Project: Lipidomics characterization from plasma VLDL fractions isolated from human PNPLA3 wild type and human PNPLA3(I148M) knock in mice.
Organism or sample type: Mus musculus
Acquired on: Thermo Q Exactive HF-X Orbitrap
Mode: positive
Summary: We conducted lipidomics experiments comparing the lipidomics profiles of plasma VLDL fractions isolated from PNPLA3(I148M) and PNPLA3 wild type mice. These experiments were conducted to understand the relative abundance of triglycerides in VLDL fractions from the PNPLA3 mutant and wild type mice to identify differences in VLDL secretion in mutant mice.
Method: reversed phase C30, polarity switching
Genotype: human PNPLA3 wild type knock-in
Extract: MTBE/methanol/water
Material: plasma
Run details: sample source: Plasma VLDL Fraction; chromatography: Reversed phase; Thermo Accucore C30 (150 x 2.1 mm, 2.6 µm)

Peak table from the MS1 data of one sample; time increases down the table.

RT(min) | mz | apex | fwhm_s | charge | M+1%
12.99 | 339.345 | 2.6e5 | 21 | - | -
13.01 | 1348.887 | 8.9e5 | 33 | - | -
13.01 | 205.145 | 3.4e5 | 43 | - | -
13.01 | 1000.874 | 3.2e5 | 15 | - | -
13.01 | 735.520 | 2.6e5 | 6 | - | -
13.01 | 517.257 | 2.5e5 | 22 | - | -
13.01 | 557.446 | 2.3e5 | 32 | - | -
13.02 | 737.510 | 4.2e5 | 54 | - | -
13.02 | 246.128 | 3.4e5 | 47 | - | -
13.02 | 241.202 | 2.8e5 | 45 | - | -
13.02 | 265.166 | 2.4e5 | 26 | - | -
13.02 | 761.672 | 2.2e5 | 4 | - | -
13.03 | 740.523 | 4.7e5 | 8 | - | -
13.03 | 251.150 | 3.8e5 | 133 | - | -
13.03 | 745.495 | 2.2e5 | 5 | - | -
13.05 | 722.504 | 5.1e5 | 37 | - | -
13.05 | 226.191 | 3.0e5 | 110 | - | -
13.05 | 269.197 | 2.4e5 | 17 | - | -
13.05 | 350.298 | 2.3e5 | 8 | - | -
13.06 | 261.066 | 4.1e5 | 28 | - | -
13.08 | 834.610 | 2.6e5 | 21 | - | -
13.11 | 393.339 | 3.3e5 | 4 | - | -
13.12 | 272.155 | 2.5e5 | 21 | - | -
13.14 | 766.539 | 5.1e5 | 7 | 1 | 33
13.15 | 303.180 | 2.9e5 | 32 | - | -
13.15 | 255.106 | 2.5e5 | 6 | - | -
13.15 | 593.563 | 2.3e5 | 11 | - | -
13.15 | 262.113 | 2.3e5 | 8 | - | -
13.17 | 604.550 | 3.4e5 | 30 | - | -
13.17 | 276.107 | 2.7e5 | 9 | - | -
13.17 | 537.395 | 2.7e5 | 27 | - | -
13.17 | 235.130 | 2.6e5 | 13 | - | -
13.17 | 227.187 | 2.6e5 | 8 | - | -
13.17 | 601.472 | 2.2e5 | 18 | - | -
13.18 | 820.590 | 4.2e5 | 8 | - | -
13.18 | 576.556 | 3.7e5 | 44 | - | -
13.18 | 538.539 | 2.3e5 | 18 | - | -
13.19 | 207.124 | 3.4e5 | 44 | - | -
13.19 | 215.079 | 2.9e5 | 47 | - | -
13.19 | 509.494 | 2.2e5 | 10 | - | -
13.21 | 232.112 | 2.7e5 | 41 | - | -
13.21 | 288.922 | 2.3e5 | 13 | - | -
13.22 | 758.713 | 2.8e5 | 10 | - | -
13.25 | 269.172 | 2.7e5 | 40 | - | -
13.25 | 294.155 | 2.2e5 | 17 | - | -
13.27 | 759.672 | 6.7e5 | 18 | - | -
13.27 | 223.192 | 3.5e5 | 126 | - | -
13.27 | 629.504 | 2.4e5 | 12 | - | -
13.27 | 350.266 | 2.4e5 | 42 | - | -
13.27 | 257.161 | 2.3e5 | 6 | - | -
13.28 | 725.689 | 4.8e5 | 4 | - | -
13.28 | 716.522 | 4.6e5 | 5 | - | -
13.28 | 331.172 | 3.2e5 | 43 | - | -
13.28 | 309.228 | 2.3e5 | 13 | - | -
13.30 | 1021.850 | 6.2e5 | 12 | 1 | 80
13.30 | 731.688 | 4.8e5 | 71 | - | -
13.30 | 267.181 | 4.4e5 | 12 | - | -
13.30 | 521.487 | 3.6e5 | 22 | - | -
13.30 | 339.177 | 2.6e5 | 29 | - | -
13.31 | 694.690 | 7.9e5 | 60 | - | -
13.31 | 911.570 | 7.6e5 | 7 | - | -
13.31 | 257.124 | 4.7e5 | 14 | - | -
13.31 | 254.124 | 3.7e5 | 89 | - | -
13.31 | 796.584 | 3.6e5 | 9 | - | -
13.31 | 860.763 | 3.2e5 | 9 | - | -
13.31 | 423.345 | 2.5e5 | 46 | - | -
13.33 | 843.583 | 1.0e6 | 9 | 1 | 60
13.33 | 695.645 | 9.4e5 | 57 | - | -
13.33 | 791.569 | 9.4e5 | 7 | 1 | 50
13.33 | 1528.199 | 5.2e5 | 5 | - | -
13.33 | 634.632 | 4.0e5 | 6 | - | -
13.33 | 353.155 | 3.6e5 | 15 | - | -
13.33 | 277.238 | 3.1e5 | 52 | - | -
13.33 | 310.235 | 3.0e5 | 75 | - | -
13.34 | 1152.402 | 6.6e5 | 4 | - | -
13.34 | 797.648 | 6.2e5 | 7 | - | -
13.34 | 1505.213 | 4.7e5 | 3 | - | -
13.34 | 691.597 | 4.7e5 | 13 | - | -
13.35 | 776.098 | 9.4e5 | 6 | - | -
13.35 | 753.234 | 7.5e5 | 5 | 2 | 105
13.35 | 904.590 | 6.9e5 | 7 | - | -
13.35 | 666.604 | 6.2e5 | 3 | - | -
13.35 | 761.686 | 6.1e5 | 10 | 1 | 55
13.35 | 785.684 | 5.3e5 | 10 | - | -
13.35 | 912.576 | 4.5e5 | 7 | - | -
13.35 | 726.612 | 4.4e5 | 16 | - | -
13.35 | 859.760 | 4.1e5 | 12 | - | -
13.35 | 773.724 | 3.6e5 | 12 | - | -
13.35 | 758.701 | 2.9e5 | 12 | - | -
13.37 | 627.534 | 7.4e5 | 5 | - | -
13.37 | 679.636 | 4.0e5 | 22 | - | -
13.37 | 306.272 | 3.5e5 | 8 | - | -
13.37 | 275.123 | 3.0e5 | 24 | - | -
13.37 | 301.488 | 2.7e5 | 8 | - | -
13.38 | 224.865 | 7.4e5 | 14 | - | -
13.38 | 753.763 | 7.4e5 | 7 | - | -
13.38 | 753.977 | 3.6e5 | 4 | - | -
13.38 | 775.696 | 3.2e5 | 12 | - | -
13.38 | 210.179 | 2.4e5 | 62 | - | -
13.40 | 757.693 | 8.3e5 | 10 | - | -
13.40 | 739.573 | 7.1e5 | 29 | - | -
13.40 | 696.649 | 4.9e5 | 64 | - | -
13.40 | 518.514 | 4.9e5 | 76 | - | -
13.40 | 491.494 | 3.8e5 | 57 | - | -
13.40 | 637.625 | 3.5e5 | 64 | - | -
13.40 | 363.310 | 2.8e5 | 61 | - | -
13.40 | 221.176 | 2.6e5 | 10 | - | -
13.40 | 232.112 | 2.5e5 | 59 | - | -
13.41 | 725.688 | 5.8e5 | 11 | - | -
13.41 | 350.266 | 3.5e5 | 64 | - | -
13.41 | 717.614 | 3.3e5 | 16 | - | -
13.41 | 578.515 | 3.2e5 | 17 | - | -
13.41 | 283.080 | 2.8e5 | 34 | - | -
13.41 | 799.724 | 2.5e5 | 12 | - | -
13.43 | 760.666 | 8.2e5 | 25 | - | -
13.43 | 786.683 | 6.2e5 | 21 | - | -
13.43 | 792.588 | 4.7e5 | 11 | - | -
13.43 | 406.329 | 4.2e5 | 63 | - | -
13.43 | 269.065 | 3.0e5 | 59 | - | -
13.43 | 255.181 | 3.0e5 | 39 | - | -
13.43 | 331.112 | 2.8e5 | 56 | - | -
13.44 | 740.577 | 3.8e5 | 15 | - | -
13.44 | 263.125 | 3.1e5 | 66 | - | -
13.46 | 798.721 | 5.6e5 | 32 | - | -
13.46 | 722.589 | 5.6e5 | 129 | - | -
13.46 | 744.671 | 4.8e5 | 55 | - | -
13.46 | 749.527 | 3.9e5 | 13 | - | -
13.46 | 814.716 | 3.5e5 | 10 | - | -
13.46 | 214.130 | 2.9e5 | 58 | - | -
13.46 | 567.492 | 2.7e5 | 32 | - | -
13.46 | 739.651 | 2.4e5 | 10 | - | -
13.46 | 336.326 | 2.4e5 | 6 | - | -
13.46 | 351.330 | 2.3e5 | 24 | - | -
13.47 | 810.599 | 6.9e5 | 18 | - | -
13.47 | 680.577 | 6.2e5 | 44 | - | -
13.47 | 772.704 | 3.6e5 | 35 | - | -
13.47 | 237.096 | 2.8e5 | 59 | - | -
13.47 | 710.616 | 2.6e5 | 32 | - | -
13.47 | 469.393 | 2.5e5 | 54 | - | -
13.48 | 523.511 | 3.1e5 | 31 | - | -
13.48 | 727.466 | 3.0e5 | 45 | - | -
13.48 | 279.106 | 2.3e5 | 22 | - | -
13.48 | 1074.309 | 2.3e5 | 3 | - | -
13.50 | 787.690 | 2.7e5 | 7 | - | -
13.50 | 281.122 | 2.6e5 | 51 | - | -
13.50 | 330.031 | 2.5e5 | 57 | - | -
13.50 | 224.861 | 2.3e5 | 10 | - | -
13.51 | 682.541 | 9.2e5 | 7 | 1 | 52
13.51 | 705.639 | 7.1e5 | 59 | - | -
13.51 | 536.613 | 4.3e5 | 10 | - | -
13.51 | 338.108 | 2.7e5 | 58 | - | -
13.51 | 224.176 | 2.7e5 | 64 | - | -
13.51 | 687.497 | 2.6e5 | 5 | - | -
13.53 | 344.176 | 2.8e5 | 60 | - | -
13.53 | 287.147 | 2.4e5 | 14 | - | -
13.54 | 837.592 | 2.9e5 | 25 | - | -
13.54 | 226.130 | 2.3e5 | 9 | - | -
13.56 | 766.575 | 4.1e5 | 9 | - | -
13.57 | 295.188 | 2.3e5 | 52 | - | -
13.60 | 507.471 | 2.7e5 | 58 | - | -
13.60 | 497.424 | 2.3e5 | 41 | - | -
13.62 | 604.550 | 4.2e5 | 61 | - | -
13.62 | 517.256 | 3.1e5 | 60 | - | -
13.62 | 212.149 | 2.8e5 | 64 | - | -
13.63 | 796.586 | 8.8e5 | 9 | 1 | 60
13.63 | 213.087 | 2.9e5 | 56 | - | -
13.63 | 339.345 | 2.8e5 | 52 | - | -
13.63 | 579.573 | 2.7e5 | 41 | - | -
13.65 | 570.547 | 6.5e5 | 9 | 1 | 48
13.65 | 710.561 | 4.6e5 | 8 | - | -
13.65 | 243.156 | 3.0e5 | 53 | - | -
13.66 | 733.549 | 6.2e5 | 8 | 1 | 46
13.66 | 1085.748 | 2.4e5 | 40 | 1 | 77
13.68 | 227.187 | 2.4e5 | 50 | - | -
13.71 | 267.181 | 3.8e5 | 67 | - | -
13.71 | 240.115 | 3.6e5 | 61 | - | -
13.71 | 758.712 | 2.7e5 | 31 | - | -
13.72 | 1003.841 | 6.8e5 | 42 | 1 | 84
13.72 | 251.111 | 2.9e5 | 59 | - | -
13.74 | 982.863 | 4.9e5 | 29 | - | -
13.74 | 689.643 | 2.9e5 | 58 | - | -
13.74 | 262.113 | 2.5e5 | 60 | - | -
13.74 | 740.579 | 2.4e5 | 17 | - | -
13.74 | 223.118 | 2.4e5 | 57 | - | -
13.74 | 540.517 | 2.3e5 | 45 | - | -
13.74 | 276.107 | 2.2e5 | 51 | - | -
13.75 | 716.671 | 7.6e5 | 62 | 1 | 36
13.75 | 716.552 | 3.2e5 | 225 | - | -
13.75 | 750.545 | 2.5e5 | 4 | - | -
13.75 | 255.085 | 2.4e5 | 57 | - | -
13.77 | 299.110 | 6.2e5 | 64 | - | -
13.83 | 981.860 | 6.5e5 | 35 | - | -
13.83 | 341.266 | 3.3e5 | 66 | - | -
13.83 | 1080.792 | 2.6e5 | 33 | - | -
13.83 | 252.181 | 2.3e5 | 19 | - | -
13.84 | 536.613 | 6.5e5 | 8 | 1 | 47
13.84 | 801.495 | 2.9e5 | 56 | - | -
13.89 | 768.591 | 6.8e5 | 14 | 1 | 56
13.90 | 794.606 | 6.1e5 | 12 | 1 | 48
13.90 | 549.483 | 3.1e5 | 62 | - | -
